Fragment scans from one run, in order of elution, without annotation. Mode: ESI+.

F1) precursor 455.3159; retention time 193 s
masses = [70.0116, 86.0482, 110.0279, 116.0293, 120.0402, 140.1061, 183.1181, 195.0595, 197.1014, 211.1175, 225.1001, 295.1262, 342.2264, 453.1981];
heights = [210, 524, 194, 356, 163, 508, 999, 338, 246, 598, 174, 162, 272, 410];

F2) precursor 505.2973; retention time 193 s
masses = [70.0127, 80.9833, 86.0490, 98.0509, 152.0719, 180.0714, 209.1006, 211.1190, 285.1656, 395.1798, 406.2241, 502.2041, 503.2114, 505.2978];
heights = [99, 95, 99, 143, 552, 482, 134, 102, 228, 362, 123, 142, 222, 999];

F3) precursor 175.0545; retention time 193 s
masses = [107.0168, 130.0259, 131.0232, 132.0304, 133.0134, 134.0204, 145.0403, 146.0490, 147.0547, 148.0396, 149.0107, 159.0331, 160.0420, 175.0554];
heights = [779, 353, 516, 786, 382, 339, 935, 409, 467, 639, 336, 307, 330, 999];

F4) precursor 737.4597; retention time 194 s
masses = [98.0508, 181.1390, 211.1534, 237.1365, 239.1516, 240.1553, 245.0909, 338.2298, 395.2552, 578.3624, 606.3597, 607.3638, 735.4478, 737.4609];
heights = [690, 98, 636, 95, 523, 96, 129, 397, 331, 108, 229, 102, 79, 999];

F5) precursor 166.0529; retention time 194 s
masses = [91.0069, 95.9977, 104.0060, 108.0003, 120.0399, 121.0331, 124.9817, 132.0077, 133.0134, 134.0187, 146.0244, 147.0318, 148.0403, 166.0562];
heights = [47, 88, 52, 85, 72, 46, 53, 48, 999, 61, 102, 81, 410, 58];

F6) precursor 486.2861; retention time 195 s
masses = [83.9957, 86.0476, 120.0406, 128.1041, 136.0365, 152.0716, 195.0588, 197.1000, 214.0831, 227.1142, 242.1249, 243.1109, 483.2084, 484.2300];
heights = [270, 999, 255, 482, 219, 447, 338, 347, 431, 273, 725, 739, 331, 608];

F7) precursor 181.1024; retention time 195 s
masses = [91.0074, 105.0249, 110.0045, 111.0122, 111.0482, 123.0152, 125.0305, 136.0723, 137.0327, 138.0414, 139.0487, 151.0509, 152.0592, 181.1028];
heights = [142, 149, 467, 465, 182, 330, 889, 143, 999, 478, 338, 523, 512, 399];

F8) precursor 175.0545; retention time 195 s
masses = [106.0214, 107.0156, 118.0235, 130.0256, 131.0220, 132.0292, 133.0126, 133.0378, 134.0204, 145.0395, 146.0478, 147.0555, 148.0389, 175.0557];
heights = [111, 204, 178, 155, 334, 492, 336, 148, 175, 619, 606, 370, 262, 999];

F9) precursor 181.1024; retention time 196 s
masses = [83.0112, 110.0037, 111.0122, 111.0481, 121.0351, 123.0154, 125.0310, 137.0326, 138.0411, 139.0490, 151.0501, 152.0598, 166.0778, 181.1023];
heights = [155, 285, 707, 160, 87, 291, 999, 646, 297, 126, 225, 299, 88, 338];

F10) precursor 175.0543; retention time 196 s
masses = [80.9833, 92.9978, 107.0169, 118.0235, 130.0260, 131.0212, 132.0298, 133.0130, 134.0195, 145.0399, 146.0473, 147.0560, 148.0400, 175.0547];
heights = [117, 139, 175, 240, 222, 340, 637, 264, 137, 804, 638, 478, 158, 999];

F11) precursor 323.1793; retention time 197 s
masses = [95.9980, 114.0128, 140.0697, 172.0443, 182.0876, 186.0619, 187.0683, 207.0859, 227.0702, 233.0412, 279.1071, 321.1122, 321.1456, 321.2010];
heights = [999, 923, 246, 263, 981, 298, 701, 304, 256, 271, 240, 274, 369, 261];

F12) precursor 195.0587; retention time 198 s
masses = [83.0112, 108.9957, 110.0281, 123.0021, 135.0536, 138.0285, 139.0316, 195.0589];
heights = [68, 40, 218, 134, 23, 999, 57, 329];

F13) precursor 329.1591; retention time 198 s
masses = [137.0222, 147.0081, 161.0268, 163.0043, 167.0842, 175.0447, 202.0554, 214.0602, 284.1099, 310.0905, 312.1037, 327.1248, 327.1567, 329.1620];
heights = [492, 349, 242, 266, 256, 235, 273, 208, 431, 260, 216, 274, 360, 999];

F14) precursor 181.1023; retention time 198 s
masses = [83.0108, 109.0325, 110.0058, 111.0125, 123.0163, 125.0312, 133.0361, 137.0332, 138.0396, 139.0470, 151.0515, 152.0591, 153.0649, 181.1026];
heights = [223, 78, 64, 999, 241, 199, 62, 708, 140, 72, 287, 512, 68, 229];

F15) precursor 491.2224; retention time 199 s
masses = [86.0481, 120.0404, 147.0080, 213.0656, 219.1224, 221.1029, 293.1355, 294.1377, 311.1474, 312.1496, 329.1595, 330.1631, 488.2068, 489.2196];
heights = [180, 175, 835, 248, 189, 259, 585, 175, 406, 179, 999, 316, 234, 254];

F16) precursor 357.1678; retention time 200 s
masses = [86.0472, 95.9984, 103.0096, 120.0395, 137.0207, 146.0230, 162.0584, 166.0535, 207.0854, 220.0709, 355.1183, 355.1550, 355.1865, 357.1679];
heights = [291, 862, 173, 999, 170, 870, 153, 361, 172, 160, 162, 257, 230, 680];

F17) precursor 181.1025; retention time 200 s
masses = [83.0118, 110.0069, 111.0122, 123.0145, 123.0502, 125.0309, 137.0328, 138.0410, 151.0520, 152.0586, 161.0244, 165.0614, 166.0786, 181.1039];
heights = [294, 137, 999, 221, 91, 290, 658, 177, 198, 344, 79, 104, 84, 221];

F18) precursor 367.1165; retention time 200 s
masses = [110.0174, 116.9911, 135.0054, 144.9925, 146.0233, 163.0055, 164.0100, 188.0404, 189.0434, 284.1016, 322.1294, 350.1212, 365.1408, 365.1783];
heights = [30, 50, 167, 146, 70, 999, 93, 136, 28, 28, 26, 25, 48, 46];

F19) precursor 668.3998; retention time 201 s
masses = [86.0479, 199.1522, 284.1052, 312.1032, 397.1979, 398.2011, 425.1949, 426.1975, 510.2883, 538.2842, 539.2848, 665.3397, 666.2641, 666.3042];
heights = [583, 95, 115, 511, 718, 152, 999, 259, 80, 382, 119, 86, 107, 141];

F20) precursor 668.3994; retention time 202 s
masses = [86.0479, 227.1502, 284.1036, 312.1032, 313.1054, 397.1991, 398.2031, 425.1953, 426.1964, 538.2860, 665.2658, 665.3252, 666.2485, 666.3297];
heights = [579, 127, 234, 608, 148, 683, 172, 999, 181, 297, 157, 174, 166, 269];

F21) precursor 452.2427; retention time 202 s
masses = [86.0482, 110.0283, 111.0306, 156.0431, 159.0581, 197.1002, 198.1186, 222.0777, 227.0892, 363.1893, 449.2122, 450.1816, 450.2247, 452.2413];
heights = [109, 999, 85, 124, 83, 169, 62, 74, 144, 70, 56, 126, 70, 112];

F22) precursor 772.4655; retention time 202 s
masses = [318.1280, 403.2256, 431.2178, 613.3724, 641.3714, 659.3773, 660.3771, 769.2852, 769.3416, 769.3829, 770.3046, 770.3835, 770.4865, 772.4655];
heights = [36, 36, 24, 34, 42, 49, 21, 28, 38, 48, 46, 46, 80, 999];

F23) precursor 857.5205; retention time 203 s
masses = [86.0473, 110.0273, 163.0065, 172.0748, 319.1206, 409.2335, 490.2553, 561.3351, 854.3744, 854.4500, 855.3706, 855.4291, 855.5016, 857.5190];
heights = [72, 99, 81, 69, 74, 132, 71, 225, 140, 132, 126, 145, 109, 999];

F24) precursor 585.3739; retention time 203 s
masses = [86.0481, 120.0398, 183.1191, 211.1176, 217.1078, 228.1458, 229.1496, 245.1051, 340.1855, 358.1996, 375.2271, 455.2617, 583.2584, 585.3754];
heights = [170, 313, 721, 740, 366, 999, 141, 680, 147, 397, 164, 161, 194, 261];

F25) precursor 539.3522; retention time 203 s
masses = [86.0479, 87.0514, 131.0788, 155.0462, 183.0467, 199.1516, 227.1511, 268.1451, 296.1428, 297.1462, 381.2394, 382.2408, 409.2357, 410.2387];
heights = [999, 56, 45, 46, 60, 130, 59, 184, 391, 72, 288, 73, 306, 76];

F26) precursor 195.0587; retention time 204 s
masses = [83.0113, 108.9965, 110.0282, 123.0019, 138.0284, 139.0320, 195.0591];
heights = [57, 29, 227, 125, 999, 54, 292];

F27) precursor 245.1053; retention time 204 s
masses = [107.0164, 122.0425, 123.0038, 135.0534, 136.0577, 160.0426, 213.0764, 214.0491, 215.0542, 229.0725, 230.0794, 231.0826, 243.0884, 245.1058];
heights = [29, 57, 33, 283, 30, 29, 110, 29, 40, 999, 391, 52, 29, 560];

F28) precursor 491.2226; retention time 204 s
masses = [147.0077, 148.0101, 158.0843, 161.0248, 219.1237, 245.1042, 249.1047, 267.1171, 293.1353, 311.1474, 312.1513, 329.1604, 330.1638, 489.1992];
heights = [439, 55, 47, 57, 121, 58, 77, 115, 172, 289, 70, 999, 245, 69];

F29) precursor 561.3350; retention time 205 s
masses = [86.0471, 110.0275, 136.0364, 154.0875, 207.0860, 233.1041, 244.1073, 245.1064, 295.1474, 357.1991, 392.2089, 558.2518, 559.2131, 561.3347];
heights = [57, 54, 75, 55, 177, 95, 187, 59, 60, 84, 81, 70, 113, 999];

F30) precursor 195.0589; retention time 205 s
masses = [83.0115, 108.9964, 110.0281, 123.0022, 138.0287, 139.0319, 195.0589];
heights = [58, 35, 232, 134, 999, 71, 318];

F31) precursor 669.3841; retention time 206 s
masses = [86.0480, 199.1527, 227.1511, 241.0589, 245.1630, 284.1062, 312.1027, 313.1070, 397.1982, 398.2014, 425.1951, 426.1997, 538.2847, 539.2863];
heights = [816, 111, 96, 122, 373, 137, 694, 98, 999, 235, 989, 224, 216, 105];

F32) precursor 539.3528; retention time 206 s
masses = [86.0479, 155.0482, 199.1526, 268.1449, 296.1435, 297.1460, 381.2385, 382.2449, 409.2345, 410.2382, 536.2338, 536.3250, 537.2181, 537.2699];
heights = [999, 77, 133, 217, 448, 87, 415, 83, 440, 133, 88, 113, 90, 86];

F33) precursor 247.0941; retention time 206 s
masses = [121.0353, 135.0531, 160.0425, 174.0585, 176.0396, 187.0556, 201.0730, 202.0576, 204.0743, 213.0755, 215.0556, 229.0726, 230.0790, 245.1060];
heights = [155, 339, 157, 150, 156, 144, 207, 190, 130, 140, 213, 999, 530, 786];

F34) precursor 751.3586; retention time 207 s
masses = [86.0483, 120.0415, 194.0873, 211.1168, 247.0955, 395.2216, 397.1745, 748.2845, 748.3639, 748.4060, 749.3399, 749.3751, 749.4397, 751.3566];
heights = [29, 24, 28, 28, 48, 24, 25, 39, 58, 64, 66, 61, 43, 999];

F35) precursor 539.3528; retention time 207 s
masses = [86.0481, 170.1215, 197.1010, 199.1521, 245.1646, 268.1455, 296.1434, 381.2390, 382.2404, 409.2350, 536.2379, 536.3204, 537.2291, 537.3303];
heights = [999, 128, 73, 135, 118, 157, 359, 252, 75, 254, 103, 115, 144, 78];

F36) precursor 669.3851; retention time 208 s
masses = [86.0479, 120.0401, 245.1641, 284.1071, 312.1030, 397.1981, 398.2015, 425.1949, 426.1971, 538.2841, 666.2712, 666.2960, 666.3385, 667.2947];
heights = [819, 141, 208, 119, 485, 770, 210, 999, 220, 339, 119, 122, 162, 259];

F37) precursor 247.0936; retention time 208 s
masses = [121.0346, 135.0533, 176.0413, 187.0562, 190.0570, 200.0796, 201.0764, 202.0945, 204.0534, 213.0761, 215.0555, 229.0725, 230.0798, 245.1057];
heights = [94, 321, 93, 126, 81, 88, 128, 81, 96, 98, 193, 999, 560, 782];

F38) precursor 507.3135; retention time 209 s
masses = [86.0482, 158.0833, 195.0590, 233.1414, 235.1203, 236.1238, 263.1174, 392.2451, 394.2236, 504.1992, 505.2019, 505.2729, 505.3349, 507.3139];
heights = [311, 461, 112, 201, 999, 134, 137, 122, 282, 143, 207, 161, 280, 907];

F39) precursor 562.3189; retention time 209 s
masses = [110.0288, 207.0861, 227.0891, 245.0924, 290.1290, 318.1255, 336.1378, 337.1406, 403.2214, 431.2191, 449.2299, 450.2335, 560.2280, 562.3200];
heights = [38, 84, 39, 62, 34, 37, 232, 36, 70, 41, 569, 147, 59, 999];

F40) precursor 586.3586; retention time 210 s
masses = [70.0125, 86.0481, 120.0399, 183.1189, 211.1173, 217.1078, 229.1300, 245.1055, 246.1071, 358.1998, 359.2039, 584.2319, 584.3057, 586.3557];
heights = [162, 96, 178, 233, 292, 678, 624, 999, 141, 499, 99, 112, 89, 101];

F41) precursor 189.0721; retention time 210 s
masses = [117.0157, 118.0236, 121.0351, 144.0452, 145.0388, 146.0247, 146.0476, 147.0307, 147.0521, 159.0564, 160.0638, 161.0713, 172.0471, 189.0733];
heights = [248, 179, 502, 217, 468, 187, 433, 451, 201, 294, 278, 229, 185, 999];

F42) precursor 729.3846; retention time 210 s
masses = [70.0118, 86.0482, 120.0400, 184.0775, 233.1401, 245.0905, 246.0937, 261.1388, 372.1780, 373.1815, 726.3273, 726.3970, 727.3153, 727.3556];
heights = [76, 181, 408, 76, 446, 999, 132, 241, 185, 97, 204, 177, 185, 205];

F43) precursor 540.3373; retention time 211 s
masses = [86.0479, 132.0633, 155.0460, 183.0448, 199.1531, 227.1506, 245.1643, 268.1461, 296.1424, 381.2386, 382.2405, 409.2357, 538.2142, 538.2739];
heights = [999, 63, 75, 72, 172, 83, 258, 152, 335, 135, 66, 135, 144, 71];

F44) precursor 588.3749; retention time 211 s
masses = [70.0125, 86.0481, 120.0400, 183.1191, 211.1175, 217.1077, 226.0948, 229.1304, 245.1057, 246.1098, 358.1995, 585.2639, 586.2590, 588.3737];
heights = [115, 154, 192, 192, 254, 692, 117, 399, 999, 149, 391, 195, 165, 120];

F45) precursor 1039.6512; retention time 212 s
masses = [310.1957, 409.2706, 492.3114, 510.3260, 581.3654, 591.3840, 609.3979, 680.4384, 793.5278, 794.5223, 906.6109, 1036.4993, 1037.5101, 1039.6531];
heights = [254, 148, 157, 349, 197, 195, 232, 608, 495, 175, 248, 147, 153, 999];

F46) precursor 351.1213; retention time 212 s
masses = [119.0072, 120.0403, 137.0239, 147.0081, 188.0418, 280.1140, 281.1185, 290.0992, 306.0946, 308.1122, 325.1405, 334.0996, 349.1430, 351.1264];
heights = [180, 208, 132, 999, 126, 460, 149, 116, 147, 129, 188, 131, 306, 189];

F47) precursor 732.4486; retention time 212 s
masses = [86.0481, 110.0280, 120.0394, 163.0062, 184.0775, 233.1400, 239.1153, 245.0897, 261.1398, 729.3070, 729.3940, 730.2927, 730.3596, 732.4501];
heights = [107, 66, 173, 76, 80, 292, 76, 194, 122, 108, 105, 143, 131, 999];

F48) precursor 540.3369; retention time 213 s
masses = [86.0478, 155.0460, 183.0469, 199.1515, 227.1519, 245.1632, 268.1453, 296.1435, 381.2396, 409.2341, 537.2247, 537.2623, 538.2093, 538.2425];
heights = [999, 63, 88, 148, 61, 197, 170, 257, 132, 118, 57, 65, 99, 115];

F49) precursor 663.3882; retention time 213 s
masses = [114.0848, 142.0487, 166.0898, 183.1187, 194.0889, 228.1486, 313.1765, 408.2192, 568.3477, 660.3019, 660.3719, 661.2803, 661.3232, 663.3891];
heights = [75, 48, 81, 72, 115, 74, 58, 60, 71, 63, 50, 80, 89, 999];

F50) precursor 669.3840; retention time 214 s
masses = [86.0480, 120.0399, 136.0377, 163.0049, 245.1629, 312.1047, 397.1982, 425.1940, 426.1960, 666.2505, 666.2986, 666.3875, 667.2856, 667.3320];
heights = [999, 263, 321, 217, 294, 534, 656, 751, 254, 302, 390, 287, 492, 396];

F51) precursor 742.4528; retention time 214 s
masses = [86.0474, 120.0393, 155.0466, 183.1186, 211.1175, 324.2137, 399.1937, 441.3001, 512.2808, 739.3447, 740.2912, 740.3541, 740.4138, 742.4510];
heights = [434, 487, 381, 714, 999, 368, 344, 799, 346, 468, 526, 611, 470, 476];

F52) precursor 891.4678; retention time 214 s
masses = [86.0476, 120.0396, 227.0780, 372.1804, 390.1562, 407.1826, 408.1675, 409.1725, 485.2695, 562.3226, 888.3928, 888.5034, 889.5485, 891.4614];
heights = [105, 111, 328, 142, 104, 164, 999, 260, 129, 105, 86, 98, 588, 100];

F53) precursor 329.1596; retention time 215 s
masses = [123.0037, 137.0216, 143.0488, 145.0657, 161.0259, 213.0639, 233.0717, 235.0874, 237.1034, 249.1060, 251.0849, 267.1172, 293.1353, 329.1597];
heights = [154, 333, 118, 96, 168, 113, 102, 106, 111, 99, 111, 114, 210, 999];

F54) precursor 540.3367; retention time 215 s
masses = [86.0480, 140.1054, 183.0460, 195.0589, 199.1530, 207.0856, 226.0941, 227.1505, 245.1630, 246.1671, 268.1439, 296.1427, 381.2369, 409.2350];
heights = [999, 98, 93, 65, 148, 179, 74, 101, 460, 75, 162, 316, 145, 170];

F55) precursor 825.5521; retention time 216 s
masses = [183.1199, 211.1173, 310.1972, 393.2393, 411.2515, 492.3106, 510.3267, 581.3672, 694.4510, 822.3596, 822.4438, 823.3887, 823.4981, 825.5569];
heights = [307, 999, 545, 649, 597, 429, 437, 700, 400, 363, 376, 490, 310, 821];

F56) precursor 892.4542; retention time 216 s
masses = [86.0469, 120.0399, 199.0800, 227.0784, 372.1795, 407.1839, 408.1669, 409.1696, 485.2709, 562.3173, 889.4659, 889.5479, 890.4311, 890.5477];
heights = [98, 179, 100, 375, 202, 171, 999, 211, 124, 153, 125, 475, 131, 321];

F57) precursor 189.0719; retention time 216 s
masses = [107.0166, 108.0255, 130.0274, 131.0212, 132.0289, 145.0396, 146.0234, 146.0477, 147.0301, 147.0556, 148.0386, 160.0413, 174.0580, 189.0730];
heights = [696, 218, 110, 325, 260, 999, 127, 665, 180, 297, 110, 116, 200, 416];

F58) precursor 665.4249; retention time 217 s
masses = [86.0478, 116.0286, 185.1344, 199.1531, 215.1121, 310.1964, 338.1932, 339.1968, 423.2874, 424.2915, 451.2845, 452.2885, 550.3577, 663.3865];
heights = [913, 188, 138, 123, 217, 278, 968, 217, 542, 155, 999, 270, 216, 144];

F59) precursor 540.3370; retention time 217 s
masses = [86.0478, 140.1072, 155.0472, 195.0592, 199.1512, 207.0856, 227.1159, 227.1508, 245.1633, 268.1434, 296.1427, 381.2401, 409.2365, 538.2279];
heights = [999, 106, 90, 106, 143, 104, 96, 90, 345, 182, 283, 172, 162, 124];

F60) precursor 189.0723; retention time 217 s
masses = [95.0035, 107.0179, 120.0034, 131.0213, 132.0299, 144.0442, 145.0392, 146.0461, 147.0320, 147.0561, 160.0408, 162.0576, 174.0596, 189.0715];
heights = [171, 319, 155, 222, 308, 157, 999, 776, 303, 316, 167, 144, 260, 533];

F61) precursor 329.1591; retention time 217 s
masses = [123.0033, 131.0454, 137.0214, 147.0082, 161.0633, 175.0409, 249.1034, 282.0942, 293.1320, 310.0912, 312.1083, 327.1227, 327.1564, 329.1599];
heights = [196, 208, 587, 195, 182, 175, 174, 185, 183, 204, 238, 258, 225, 999];

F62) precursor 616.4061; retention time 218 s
masses = [98.0507, 214.0802, 215.1284, 245.1423, 271.1254, 273.1396, 274.1433, 386.2342, 387.2384, 485.3072, 613.2679, 614.2632, 614.3050, 616.4072];
heights = [999, 169, 350, 716, 252, 704, 226, 642, 179, 327, 199, 225, 206, 586];

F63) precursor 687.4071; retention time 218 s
masses = [86.0476, 110.0287, 120.0395, 227.0882, 289.1040, 544.3408, 590.3486, 684.2881, 684.3383, 684.3730, 685.2854, 685.3531, 685.4314, 687.4071];
heights = [93, 42, 74, 38, 48, 42, 117, 87, 90, 94, 100, 100, 46, 999];

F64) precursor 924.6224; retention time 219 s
masses = [197.1002, 310.1958, 393.2390, 409.2715, 492.3135, 510.3246, 581.3669, 591.3867, 609.3976, 680.4354, 681.4380, 793.5249, 794.5258, 924.6229];
heights = [154, 567, 178, 301, 313, 444, 206, 271, 353, 585, 219, 330, 161, 999];

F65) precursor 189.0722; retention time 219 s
masses = [95.0027, 107.0167, 118.0232, 121.0348, 131.0217, 132.0299, 145.0393, 146.0466, 147.0328, 147.0550, 159.0578, 161.0751, 162.0574, 189.0726];
heights = [169, 121, 97, 74, 194, 268, 999, 661, 89, 418, 67, 68, 70, 642];

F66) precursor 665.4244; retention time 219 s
masses = [86.0479, 166.0899, 194.0883, 215.1134, 229.1298, 310.1948, 313.1779, 338.1935, 408.2174, 423.2877, 451.2844, 452.2878, 569.3315, 663.3901];
heights = [809, 485, 578, 198, 386, 215, 176, 999, 261, 511, 837, 238, 251, 338];

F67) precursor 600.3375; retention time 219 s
masses = [86.0479, 116.0291, 120.0400, 121.0423, 197.0999, 229.1312, 233.1409, 259.1237, 344.1830, 372.1816, 373.1864, 418.1924, 597.2521, 598.2551];
heights = [309, 157, 999, 115, 103, 122, 103, 60, 96, 305, 77, 83, 99, 151];

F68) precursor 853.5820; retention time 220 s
masses = [98.0507, 211.1539, 237.1353, 239.1519, 338.2294, 421.2736, 439.2841, 520.3458, 538.3572, 609.3977, 610.3997, 722.4854, 850.4871, 853.5825];
heights = [256, 288, 173, 346, 449, 189, 656, 354, 570, 999, 344, 392, 171, 642];

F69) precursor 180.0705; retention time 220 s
masses = [105.0258, 109.0082, 118.0241, 119.0313, 120.0021, 124.0337, 133.0143, 134.0210, 146.0241, 147.0320, 148.0366, 149.0455, 162.0582, 180.0711];
heights = [86, 120, 125, 114, 91, 95, 451, 191, 165, 999, 192, 78, 534, 354];

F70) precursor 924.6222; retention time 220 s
masses = [197.0988, 310.1967, 393.2386, 409.2715, 492.3136, 510.3247, 581.3671, 591.3854, 609.3987, 680.4359, 681.4408, 793.5253, 794.5311, 924.6227];
heights = [183, 605, 166, 312, 335, 425, 171, 288, 332, 585, 219, 343, 171, 999];

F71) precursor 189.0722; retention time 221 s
masses = [95.0025, 107.0162, 118.0238, 131.0216, 132.0315, 144.0439, 145.0401, 146.0464, 147.0323, 147.0535, 159.0580, 161.0751, 162.0585, 189.0726];
heights = [221, 187, 191, 189, 230, 126, 999, 527, 259, 450, 161, 128, 153, 629];

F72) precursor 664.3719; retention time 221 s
masses = [86.0477, 120.0404, 166.0899, 194.0877, 229.1303, 313.1740, 338.1949, 408.2194, 423.2906, 451.2852, 569.3307, 662.2446, 662.3044, 664.3733];
heights = [244, 60, 152, 154, 284, 61, 185, 62, 85, 168, 59, 69, 79, 999];

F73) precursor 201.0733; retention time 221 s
masses = [91.0064, 98.9291, 116.9442, 117.0156, 118.0235, 119.0216, 130.0271, 143.0354, 156.0420, 160.0419, 171.0345, 172.0426, 184.0436, 201.0750];
heights = [912, 477, 303, 258, 999, 196, 164, 195, 203, 157, 228, 366, 261, 985];

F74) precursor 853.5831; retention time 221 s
masses = [98.0501, 237.1355, 338.2296, 439.2832, 520.3464, 538.3580, 609.3953, 610.4019, 850.4038, 850.4913, 851.3815, 851.4244, 851.4880, 853.5816];
heights = [387, 589, 510, 587, 496, 716, 999, 384, 440, 451, 383, 431, 404, 631];

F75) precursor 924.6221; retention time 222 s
masses = [211.1188, 310.1961, 393.2396, 409.2699, 439.3225, 492.3146, 510.3260, 581.3647, 591.3864, 609.3978, 680.4377, 793.5247, 922.5242, 924.6215];
heights = [187, 569, 212, 330, 212, 303, 394, 198, 275, 307, 572, 374, 186, 999];

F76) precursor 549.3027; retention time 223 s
masses = [85.0163, 126.9991, 145.0146, 207.0862, 211.1215, 227.0780, 229.0853, 247.0951, 285.1653, 546.2161, 546.2455, 547.2458, 547.2697, 547.3450];
heights = [201, 433, 187, 250, 216, 228, 390, 999, 479, 206, 199, 218, 226, 201];

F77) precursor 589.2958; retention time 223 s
masses = [86.0474, 120.0391, 184.0665, 195.0580, 217.1066, 226.0940, 245.1061, 287.0931, 358.2021, 586.2534, 586.3193, 587.2540, 587.3719, 589.2975];
heights = [69, 41, 42, 62, 81, 107, 172, 64, 58, 99, 60, 112, 41, 999];

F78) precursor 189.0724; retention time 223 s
masses = [91.0064, 115.0118, 117.0268, 131.0215, 132.0331, 144.0447, 145.0388, 146.0243, 146.0479, 147.0313, 147.0554, 161.0738, 174.0511, 189.0728];
heights = [270, 205, 169, 302, 187, 186, 932, 198, 638, 201, 466, 317, 284, 999];

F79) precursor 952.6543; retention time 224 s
masses = [100.0668, 338.2299, 437.3049, 520.3455, 538.3562, 539.3583, 619.4191, 637.4287, 638.4323, 708.4665, 709.4755, 821.5564, 822.5609, 952.6555];
heights = [451, 317, 467, 203, 598, 168, 303, 661, 198, 974, 394, 600, 243, 999];

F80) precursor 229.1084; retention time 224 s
masses = [79.0040, 103.0101, 105.0259, 106.0294, 110.0054, 125.0309, 161.0379, 182.0653, 184.0460, 186.0608, 210.0655, 213.0763, 227.0933, 229.1087];
heights = [106, 133, 818, 84, 215, 999, 91, 60, 62, 93, 67, 77, 67, 271];

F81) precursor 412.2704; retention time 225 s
masses = [70.0125, 86.0478, 95.9971, 137.0220, 140.1048, 154.0876, 155.0910, 182.0876, 183.0897, 195.0578, 410.1505, 410.1847, 410.2187, 410.2581];
heights = [268, 69, 79, 65, 73, 999, 120, 784, 91, 46, 95, 128, 100, 67];

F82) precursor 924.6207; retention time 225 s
masses = [310.1955, 326.2291, 377.1696, 409.2719, 439.3188, 492.3143, 510.3260, 581.3654, 591.3873, 609.3980, 680.4369, 681.4362, 793.5253, 924.6212];
heights = [386, 136, 200, 259, 181, 217, 321, 150, 154, 245, 448, 144, 266, 999];

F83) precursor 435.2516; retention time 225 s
masses = [80.9828, 137.0218, 151.0876, 193.0681, 195.0579, 207.0859, 208.0887, 222.0841, 289.1691, 335.1794, 336.1814, 433.1743, 433.2016, 433.2283];
heights = [61, 61, 169, 73, 76, 609, 89, 261, 76, 999, 170, 84, 77, 76];

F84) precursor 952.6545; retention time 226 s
masses = [100.0669, 338.2273, 437.3021, 538.3558, 619.4211, 637.4318, 708.4687, 709.4720, 821.5574, 949.4514, 950.3599, 950.4459, 950.5154, 952.6544];
heights = [435, 340, 539, 677, 426, 447, 974, 382, 584, 284, 277, 307, 412, 999];

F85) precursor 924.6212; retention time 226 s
masses = [211.1170, 310.1958, 326.2283, 377.1698, 409.2704, 439.3189, 492.3132, 510.3227, 591.3856, 609.3982, 680.4360, 681.4442, 793.5253, 924.6230];
heights = [154, 457, 162, 175, 230, 193, 206, 292, 131, 248, 359, 157, 218, 999];

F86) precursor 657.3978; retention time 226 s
masses = [70.0126, 120.0391, 183.1196, 211.1171, 217.1067, 228.1460, 229.1475, 245.1046, 283.1470, 284.1467, 430.2237, 455.2570, 655.2782, 655.3300];
heights = [197, 140, 452, 352, 232, 999, 141, 337, 827, 166, 117, 109, 117, 124];

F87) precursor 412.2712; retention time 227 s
masses = [70.0132, 80.9835, 86.0487, 151.0403, 154.0880, 155.0896, 182.0867, 183.0898, 195.0599, 392.1438, 410.1564, 410.1877, 410.2228, 412.2761];
heights = [193, 96, 111, 104, 999, 111, 836, 123, 120, 110, 135, 157, 149, 119];

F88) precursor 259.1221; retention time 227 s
masses = [98.9292, 121.0339, 122.0421, 135.0533, 148.0636, 149.0711, 163.0901, 201.0730, 215.0667, 229.0729, 243.0903, 244.0975, 257.1072, 259.1234];
heights = [133, 146, 213, 286, 173, 414, 657, 327, 148, 594, 893, 721, 157, 999];

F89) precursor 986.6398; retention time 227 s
masses = [180.0733, 293.1724, 392.2424, 442.2839, 475.2849, 493.2982, 555.3699, 592.3708, 663.4093, 668.4651, 983.4992, 984.4659, 984.5512, 986.6389];
heights = [14, 21, 30, 18, 16, 33, 22, 16, 25, 15, 18, 20, 19, 999];

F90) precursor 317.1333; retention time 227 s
masses = [95.0039, 107.0058, 134.0216, 137.0220, 146.0252, 149.0225, 167.0883, 190.0554, 203.0533, 204.0761, 258.0917, 298.1268, 315.1206, 317.1335];
heights = [221, 208, 262, 279, 204, 236, 234, 445, 999, 204, 221, 225, 294, 565];

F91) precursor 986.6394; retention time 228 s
masses = [180.0701, 293.1673, 320.1452, 392.2420, 442.2895, 493.2929, 555.3732, 663.4075, 668.4640, 983.5455, 984.4504, 984.5098, 984.5591, 986.6393];
heights = [19, 25, 21, 28, 20, 25, 39, 21, 23, 24, 17, 20, 18, 999];

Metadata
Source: Paenibacillus peoriae
Mass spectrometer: impact HD
Extract: 50% methanol in water
Material: ground coffee culture extract
Time: day 4
Dataset: Paenibacillus and Pseudomonas | coffee culture | MS POS
Keywords: Coffee, Microbial culture
